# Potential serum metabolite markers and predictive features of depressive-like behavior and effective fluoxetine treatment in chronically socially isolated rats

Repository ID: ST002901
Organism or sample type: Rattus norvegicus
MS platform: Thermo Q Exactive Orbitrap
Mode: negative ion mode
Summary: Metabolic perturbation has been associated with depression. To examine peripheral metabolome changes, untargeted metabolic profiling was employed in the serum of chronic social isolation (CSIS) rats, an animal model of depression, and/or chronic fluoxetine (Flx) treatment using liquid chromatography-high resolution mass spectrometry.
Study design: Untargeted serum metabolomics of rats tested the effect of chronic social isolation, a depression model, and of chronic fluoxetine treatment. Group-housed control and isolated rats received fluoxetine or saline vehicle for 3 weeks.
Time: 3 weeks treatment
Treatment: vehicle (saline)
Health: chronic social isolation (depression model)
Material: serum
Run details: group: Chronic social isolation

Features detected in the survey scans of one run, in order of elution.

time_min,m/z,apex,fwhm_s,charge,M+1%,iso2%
12.02,230.0395,2.1e5,10,-,-,-
12.02,125.0369,1.6e5,10,-,-,-
12.02,325.0630,1.1e5,13,-,-,-
12.02,109.0421,1.1e5,10,-,-,-
12.02,110.0261,4.3e4,10,-,-,-
12.02,82.0303,2.9e4,10,-,-,-
12.02,159.0308,2.3e4,46,-,-,-
12.08,387.1143,3.2e5,13,-,-,-
12.08,166.0353,7.7e4,10,-,-,-
12.08,129.0206,4.8e4,42,-,-,-
12.08,72.9932,4.2e4,460,-,-,-
12.08,89.0337,4.2e4,29,-,-,-
12.08,89.0480,4.1e4,26,-,-,-
12.08,230.9972,3.9e4,13,-,-,-
12.08,126.0321,3.3e4,16,-,-,-
12.13,261.0226,8.8e4,26,-,-,-
12.13,132.8690,5.3e4,13,-,-,-
12.13,375.9847,4.3e4,20,-,-,-
12.13,119.0556,1.3e4,33,-,-,-
12.18,114.0210,3.8e5,10,-,-,-
12.18,284.0986,3.8e5,13,-,-,-
12.18,240.0105,3.4e5,16,-,-,-
12.18,272.0863,2.0e5,13,-,-,-
12.18,71.0139,1.5e5,26,-,-,-
12.18,307.9976,1.1e5,13,-,-,-
12.18,267.0209,9.9e4,10,-,-,-
12.18,201.0887,6.0e4,10,-,-,-
12.18,299.0971,5.7e4,13,-,-,-
12.18,111.0214,4.0e4,16,-,-,-
12.18,243.0598,3.9e4,13,-,-,-
12.18,280.1035,2.2e4,16,-,-,-
12.18,194.0827,2.1e4,20,-,-,-
12.18,191.0568,1.7e4,23,-,-,-
12.18,172.0989,1.2e4,126,-,-,-
12.18,299.9189,9.5e3,103,-,-,-
12.24,148.0627,4.4e5,13,-,-,-
12.24,75.0090,4.1e5,53,-,-,-
12.24,189.0137,3.6e5,13,-,-,-
12.24,61.9882,3.2e5,33,-,-,-
12.24,145.0994,2.4e5,13,-,-,-
12.24,173.0269,1.8e5,13,-,-,-
12.24,235.0672,1.7e5,13,-,-,-
12.24,149.0465,1.4e5,26,-,-,-
12.24,176.0306,1.3e5,13,-,-,-
12.24,105.0335,1.3e5,13,-,-,-
12.24,203.9605,1.1e5,13,-,-,-
12.24,105.0205,1.0e5,852,-,-,-
12.24,66.0097,9.1e4,39,-,-,-
12.24,77.0287,7.4e4,13,-,-,-
12.24,161.9950,6.9e4,13,-,-,-
12.24,96.0100,6.7e4,116,-,-,-
12.24,262.0542,6.6e4,13,-,-,-
12.24,216.0242,6.3e4,13,-,-,-
12.24,256.0915,5.7e4,13,-,-,-
12.24,95.0259,4.7e4,16,-,-,-
12.24,159.9712,4.1e4,13,-,-,-
12.24,176.0209,3.2e4,36,-,-,-
12.24,166.0155,2.5e4,103,-,-,-
12.24,102.0208,2.5e4,13,-,-,-
12.24,250.0934,2.4e4,26,-,-,-
12.24,144.0314,2.0e4,20,-,-,-
12.24,169.0627,1.9e4,13,-,-,-
12.24,181.0727,1.4e4,209,-,-,-
12.24,209.0558,1.1e4,23,-,-,-
12.29,216.0493,2.9e5,20,1,5,-
12.29,86.0002,2.5e5,56,-,-,-
12.29,247.0937,6.7e4,20,-,-,-
12.29,221.0309,1.6e4,30,-,-,-
12.29,318.0805,1.1e4,13,-,-,-
12.29,115.9221,1.1e4,93,-,-,-
12.29,75.9666,1.0e4,50,-,-,-
12.29,165.0315,1.0e4,189,-,-,-
12.29,172.0624,7.2e3,27,-,-,-
12.35,137.0418,4.5e5,13,-,-,-
12.35,200.0184,1.3e5,13,-,-,-
12.35,88.0411,9.3e4,20,-,-,-
12.35,222.0000,8.6e4,23,-,-,-
12.35,219.0990,4.9e4,10,-,-,-
12.35,115.0049,2.7e4,17,-,-,-
12.35,154.0134,1.7e4,20,-,-,-
12.35,231.9551,1.7e4,13,-,-,-
12.35,77.0153,1.2e4,33,-,-,-
12.35,140.0113,1.2e4,20,-,-,-
12.40,387.1143,7.2e4,13,-,-,-
12.40,289.9872,3.0e4,13,-,-,-
12.40,89.0083,1.6e4,40,-,-,-
12.40,227.0105,1.6e4,13,-,-,-
12.40,520.9097,1.6e4,17,-,-,-
12.40,111.0101,1.5e4,245,-,-,-
12.40,295.0906,9.4e3,17,-,-,-
12.40,224.0498,8.1e3,20,-,-,-
12.40,152.0608,7.3e3,20,-,-,-
12.40,121.9144,7.1e3,26,-,-,-
12.46,172.9586,4.8e4,119,-,-,-
12.46,308.0988,3.3e4,40,-,-,-
12.46,452.9225,2.3e4,17,-,-,-
12.46,360.9740,1.9e4,20,-,-,-
12.46,180.9244,1.9e4,40,-,-,-
12.46,98.9078,1.7e4,27,-,-,-
12.46,267.0722,1.6e4,63,-,-,-
12.46,121.0057,1.4e4,133,-,-,-
12.46,238.9321,8.5e3,17,-,-,-
12.46,182.9220,7.6e3,17,-,-,-
12.46,457.2361,7.6e3,20,-,-,-
12.46,306.9191,7.0e3,17,-,-,-
12.51,132.8691,4.5e5,23,-,-,-
12.51,134.8662,3.2e5,23,-,-,-
12.51,201.0388,2.9e5,27,-,-,-
12.51,269.0878,1.7e5,27,-,-,-
12.51,162.0783,1.3e5,13,-,-,-
12.51,129.9770,1.1e5,27,-,-,-
12.51,307.1147,7.3e4,30,1,11,-
12.51,235.9264,6.2e4,17,-,-,-
12.51,247.0436,3.4e4,60,-,-,-
12.51,394.8905,1.9e4,17,-,-,-
12.51,352.8537,1.7e4,23,-,-,-
12.51,428.9615,1.7e4,13,-,-,-
12.51,230.0650,1.6e4,17,-,-,-
12.51,89.0423,1.5e4,36,-,-,-
12.51,378.2414,1.4e4,110,-,-,-
12.51,126.9063,1.4e4,20,-,-,-
12.51,496.9489,1.3e4,13,-,-,-
12.51,277.0540,1.2e4,43,-,-,-
12.51,568.3617,1.1e4,110,-,-,-
12.51,166.0518,1.0e4,77,-,-,-
12.51,564.3304,1.0e4,83,-,-,-
12.51,100.9059,8.1e3,20,-,-,-
12.51,177.0130,7.4e3,17,-,-,-
12.57,101.0255,4.6e5,92,-,-,-
12.57,174.0028,4.0e5,23,1,4,2
12.57,146.9671,1.9e5,23,-,-,-
12.57,227.1043,9.8e4,27,-,-,-
12.57,89.0158,4.3e4,27,-,-,-
12.57,300.1928,3.8e4,33,-,-,-
12.57,197.9638,1.3e4,20,-,-,-
12.57,250.0181,1.2e4,83,-,-,-
12.57,211.9140,1.2e4,13,-,-,-
12.57,80.9172,8.9e3,30,-,-,-
12.62,89.0225,3.0e5,40,-,-,-
12.62,73.9707,1.1e5,258,-,-,-
12.62,128.9609,9.4e4,113,-,-,-
12.62,89.0474,6.2e4,27,-,-,-
12.62,89.0017,3.9e4,27,-,-,-
12.62,400.1121,3.4e4,20,-,-,-
12.62,281.1076,2.5e4,13,-,-,-
12.62,153.0315,1.5e4,40,-,-,-
12.62,142.9829,1.0e4,50,-,-,-
12.68,128.0366,2.1e5,37,1,7,-
12.68,185.0575,1.8e5,13,-,-,-
12.68,225.0501,8.1e4,13,-,-,-
12.68,251.0773,2.8e4,80,-,-,-
12.68,140.0365,2.2e4,156,-,-,-
12.68,134.0008,1.5e4,265,-,-,-
12.68,161.0230,1.4e4,43,-,-,-
12.68,118.0173,1.4e4,56,-,-,-
12.68,94.0054,1.3e4,186,-,-,-
12.68,199.0231,1.0e4,40,-,-,-
12.68,135.0213,9.5e3,57,-,-,-
12.68,110.0010,9.4e3,63,-,-,-
12.68,165.0566,9.2e3,77,-,-,-
12.68,124.0164,8.1e3,186,-,-,-
12.68,141.0569,7.3e3,37,-,-,-
12.68,229.9373,7.1e3,37,-,-,-
12.74,165.0413,4.6e5,60,1,7,-
12.74,175.0732,2.1e5,13,-,-,-
12.74,175.0867,1.5e5,13,-,-,-
12.74,210.0657,1.0e5,10,-,-,-
12.74,157.0628,9.9e4,10,-,-,-
12.74,310.0634,8.3e4,17,-,-,-
12.74,320.0185,7.8e4,10,-,-,-
12.74,133.0155,7.1e4,17,-,-,-
12.74,259.0658,6.5e4,17,-,-,-
12.74,89.0025,6.3e4,67,-,-,-
12.74,286.1020,5.8e4,17,-,-,-
12.74,221.0127,5.3e4,40,-,-,-
12.74,232.0473,4.7e4,17,-,-,-
12.74,361.0222,3.5e4,13,-,-,-
12.74,187.0427,3.0e4,40,-,-,-
12.74,540.3304,2.7e4,113,-,-,-
12.74,171.9479,1.6e4,83,-,-,-
12.74,99.9268,1.2e4,40,-,-,-
12.74,77.0157,1.1e4,57,-,-,-
12.74,156.0062,1.1e4,50,-,-,-
12.74,150.0498,8.6e3,17,-,-,-
12.74,186.0779,7.8e3,30,-,-,-
12.79,147.0310,6.5e4,17,-,-,-
12.79,148.9922,2.9e4,17,-,-,-
12.79,284.1251,1.6e4,27,-,-,-
12.79,152.0033,1.3e4,17,-,-,-
12.79,286.1770,1.2e4,20,-,-,-
12.79,293.0992,7.4e3,20,-,-,-
12.79,163.0623,7.4e3,23,-,-,-
12.84,286.0601,1.2e5,30,1,10,-
12.84,66.0097,7.3e4,77,-,-,-
12.84,378.0508,3.0e4,20,-,-,-
12.84,171.0421,1.9e4,13,-,-,-
12.84,141.0205,1.8e4,63,-,-,-
12.84,307.0645,1.6e4,67,-,-,-
12.84,139.0048,1.1e4,97,-,-,-
12.84,89.0097,1.1e4,33,-,-,-
12.84,119.0264,1.1e4,196,-,-,-
12.84,146.0372,7.8e3,87,-,-,-
12.90,61.9883,4.1e5,53,-,-,-
12.90,71.0139,1.3e5,13,-,-,-
12.90,270.0911,1.7e4,86,-,-,-
12.96,97.0128,1.6e5,13,-,-,-
12.96,116.9085,1.2e5,56,-,-,-
12.96,140.9873,5.5e4,490,-,-,-
12.96,178.8813,4.6e4,126,-,-,-
12.96,215.0334,4.4e4,63,-,-,-
12.96,155.0474,3.9e4,13,-,-,-
12.96,89.0482,3.8e4,10,-,-,-
12.96,632.2044,3.2e4,20,-,-,-
12.96,138.0320,3.0e4,113,-,-,-
12.96,218.9638,2.2e4,106,-,-,-
12.96,173.0575,2.1e4,17,-,-,-
12.96,180.8796,1.8e4,100,-,-,-
12.96,832.8755,1.4e4,23,2,79,-
12.96,126.9063,1.2e4,57,-,-,-
12.96,152.0364,9.8e3,110,-,-,-
12.96,150.9925,8.3e3,226,-,-,-
12.96,387.1143,8.3e3,23,-,-,-
12.96,325.1843,7.7e3,37,-,-,-
12.96,157.0162,7.4e3,20,-,-,-
12.96,164.8919,7.3e3,87,-,-,-
12.96,108.0457,7.1e3,17,-,-,-
13.01,401.2153,2.8e5,17,1,16,-
13.01,282.0359,1.1e5,13,-,-,-
13.01,220.0079,4.6e4,87,-,-,-
13.01,242.0521,3.3e4,87,-,-,-
13.01,185.0131,3.1e4,33,-,-,-
13.01,280.0284,2.5e4,87,-,-,-
13.01,178.0730,2.3e4,20,-,-,-
13.01,266.0882,1.7e4,20,-,-,-
13.01,90.0263,1.6e4,83,-,-,-
13.01,171.9874,8.7e3,53,-,-,-
13.01,170.9452,7.9e3,57,-,-,-
13.01,224.0498,7.3e3,33,-,-,-
13.07,274.1045,4.3e5,13,1,11,-
13.07,126.9372,2.5e5,50,-,-,-
13.07,233.0782,9.6e4,20,-,-,-
13.07,549.1671,4.6e4,13,-,-,-
13.07,296.0861,4.2e4,13,-,-,-
13.07,303.1309,3.9e4,13,-,-,-
13.07,312.1300,1.0e4,40,-,-,-
13.07,529.7549,9.1e3,27,2,81,-
13.12,89.0331,4.5e4,27,-,-,-
13.12,178.0448,8.1e3,47,-,-,-
13.12,227.0666,7.3e3,60,-,-,-
13.18,174.0028,3.9e5,67,-,-,-
13.18,91.0293,1.9e5,13,-,-,-
13.18,71.0139,1.2e5,37,-,-,-
13.18,129.9769,9.3e4,67,-,-,-
13.18,131.0474,7.3e4,13,-,-,-
13.18,89.0473,5.8e4,57,-,-,-
13.18,189.0525,3.0e4,13,-,-,-
13.18,333.0593,2.9e4,13,-,-,-
13.18,236.0779,1.9e4,17,-,-,-
13.18,265.1041,1.3e4,17,-,-,-
13.18,197.0228,9.0e3,87,-,-,-
13.18,452.9228,8.7e3,47,-,-,-
13.18,232.9250,8.2e3,53,-,-,-
13.24,86.0002,2.1e5,57,-,-,-
13.24,309.1304,1.5e4,13,-,-,-
13.24,69.0094,1.5e4,90,-,-,-
13.24,541.3340,1.2e4,30,-,-,-
13.24,238.9321,1.1e4,47,-,-,-
13.24,154.9972,9.5e3,60,-,-,-
13.29,112.9829,2.0e4,120,-,-,-
13.29,336.1410,1.1e4,20,-,-,-
13.29,132.0678,8.6e3,43,-,-,-
13.35,135.0311,2.6e5,33,-,-,-
13.35,86.0001,1.9e5,20,-,-,-
13.35,314.0186,4.5e4,20,-,-,-
13.35,362.8753,2.8e4,34,-,-,-
13.35,154.9485,1.9e4,106,-,-,-
13.35,205.0836,1.6e4,10,-,-,-
13.35,130.9588,1.1e4,223,-,-,-
13.35,296.0081,1.0e4,17,-,-,-
13.35,280.1036,8.1e3,37,-,-,-
13.35,352.8533,7.4e3,37,-,-,-
13.35,122.8996,7.2e3,40,-,-,-
13.40,91.0293,2.0e5,17,-,-,-
13.40,648.1992,3.7e4,20,1,34,-
13.40,286.1771,3.4e4,20,-,-,-
13.40,262.9894,3.1e4,77,-,-,-
13.40,243.9680,1.8e4,127,-,-,-
13.40,324.9238,1.6e4,40,-,-,-
13.40,117.9300,1.4e4,116,-,-,-
13.40,394.8904,1.4e4,53,-,-,-
13.40,94.9815,1.0e4,47,-,-,-
13.40,258.0748,9.9e3,24,-,-,-
13.46,696.3271,7.9e4,13,2,54,-
13.46,241.1308,2.1e4,17,-,-,-
13.46,260.0887,2.0e4,13,-,-,-
13.46,666.3210,1.8e4,17,2,72,-
13.46,428.9612,1.3e4,47,-,-,-
13.46,147.0423,1.2e4,13,-,-,-
13.46,300.1200,1.1e4,27,-,-,-
13.46,171.0672,9.2e3,120,-,-,-
13.46,405.0001,8.5e3,43,-,-,-
13.51,580.2786,1.2e5,23,2,63,-
13.57,188.9870,2.0e4,17,-,-,-
13.57,112.9912,1.7e4,33,-,-,-
13.57,170.8718,1.5e4,57,-,-,-
13.57,94.9258,1.5e4,60,-,-,-
13.57,115.0221,1.3e4,70,-,-,-
13.57,187.8618,9.1e3,40,-,-,-
13.63,630.8029,3.1e5,13,2,65,-
13.63,135.9721,3.7e4,110,-,-,-
13.63,307.1145,3.2e4,13,-,-,-
13.63,162.8949,2.1e4,67,-,-,-
13.63,187.0087,1.8e4,87,-,-,-
13.63,217.0302,1.2e4,169,-,-,-
13.63,77.0154,9.3e3,23,-,-,-
13.63,253.0565,8.3e3,30,-,-,-
13.63,641.7931,7.8e3,13,-,-,-
13.63,221.1551,7.1e3,37,-,-,-
13.68,146.9671,3.9e5,60,-,-,-
13.68,775.3618,8.5e4,13,2,83,-
13.68,112.9838,1.5e4,30,-,-,-
13.68,337.0127,1.2e4,43,-,-,-
13.68,269.0254,9.8e3,50,-,-,-
13.68,127.9405,8.1e3,96,-,-,-
13.68,256.9366,7.9e3,40,-,-,-
13.68,75.9666,7.7e3,33,-,-,-
13.74,258.0384,1.5e5,13,-,-,-
13.74,119.9483,4.9e4,60,-,-,-
13.74,146.9842,4.6e4,97,-,-,-
13.74,120.9025,4.5e4,93,-,-,-
13.74,89.0153,3.3e4,73,-,-,-
13.74,171.0073,2.2e4,27,-,-,-
13.74,160.8979,1.8e4,60,-,-,-
13.74,211.9140,1.7e4,57,-,-,-
13.74,197.9638,1.6e4,57,-,-,-
13.74,280.0201,1.6e4,13,-,-,-
13.74,164.8370,1.0e4,57,-,-,-
13.74,208.9351,8.9e3,53,-,-,-
13.74,180.9182,8.7e3,37,-,-,-
13.74,147.9431,8.5e3,53,-,-,-
13.79,75.0090,3.7e5,73,-,-,-
13.79,71.0139,1.3e5,76,-,-,-
13.79,161.0577,5.1e4,10,-,-,-
13.79,162.8401,4.1e4,33,-,-,-
13.79,160.8430,4.0e4,33,-,-,-
13.79,202.0840,3.3e4,13,-,-,-
13.79,178.9212,2.6e4,43,-,-,-
13.79,92.9286,2.4e4,90,-,-,-
13.79,137.0369,2.0e4,110,-,-,-
13.79,128.8793,1.4e4,33,-,-,-
13.79,802.5601,1.2e4,87,-,-,-
13.79,172.8686,1.2e4,40,-,-,-
13.85,333.0592,8.1e4,13,-,-,-
13.85,160.0229,7.4e3,123,-,-,-
13.90,89.0160,3.6e4,60,-,-,-
13.90,470.0128,1.4e4,17,-,-,-
13.90,199.0230,1.3e4,37,-,-,-
13.90,122.0342,1.0e4,56,-,-,-
13.96,559.2036,2.8e5,13,1,21,-
13.96,370.0882,2.5e5,17,1,9,-
13.96,61.9883,1.8e5,13,-,-,-
13.96,346.1271,1.4e5,17,1,10,-
13.96,627.1913,8.0e4,17,-,-,-
13.96,292.0722,7.2e4,20,-,-,-
13.96,319.0912,4.5e4,17,-,-,-
13.96,168.0440,3.9e4,17,-,-,-
13.96,75.5269,3.4e4,17,-,-,-
13.96,78.9582,3.2e4,17,-,-,-
13.96,414.1144,1.9e4,23,-,-,-
13.96,186.9236,1.8e4,17,-,-,-
13.96,188.9215,1.1e4,26,-,-,-
14.01,89.0278,2.2e5,50,-,-,-
14.01,152.9969,3.9e4,17,-,-,-
14.01,448.0313,3.1e4,20,-,-,-
14.01,163.9092,2.9e4,43,-,-,-
14.01,159.8705,2.7e4,126,-,-,-
14.01,695.1790,2.5e4,17,-,-,-
14.01,402.0253,2.0e4,20,-,-,-
14.01,157.0516,1.1e4,130,-,-,-
14.01,187.0232,1.0e4,23,-,-,-
14.01,152.0025,9.6e3,13,-,-,-
14.07,135.0311,2.8e5,26,-,-,-
14.07,157.8731,1.0e5,146,-,-,-
14.07,89.0471,5.9e4,40,-,-,-
14.07,129.0206,4.0e4,23,-,-,-
14.07,89.0343,3.9e4,20,-,-,-
14.07,438.0755,3.7e4,27,-,-,-
14.07,124.0085,2.9e4,63,-,-,-
14.07,204.0485,1.6e4,30,-,-,-
14.07,165.9069,1.6e4,37,-,-,-
14.07,482.1017,1.2e4,23,-,-,-
14.07,77.0156,1.2e4,30,-,-,-
14.07,386.0626,1.0e4,13,-,-,-
14.07,763.1660,9.8e3,13,-,-,-
14.07,123.0294,7.6e3,103,-,-,-
14.07,126.9346,7.4e3,17,-,-,-
14.12,101.0254,2.9e5,30,-,-,-
14.12,155.8753,1.9e5,140,-,-,-
14.12,195.9928,2.3e4,53,-,-,-
14.12,506.0624,1.6e4,23,-,-,-
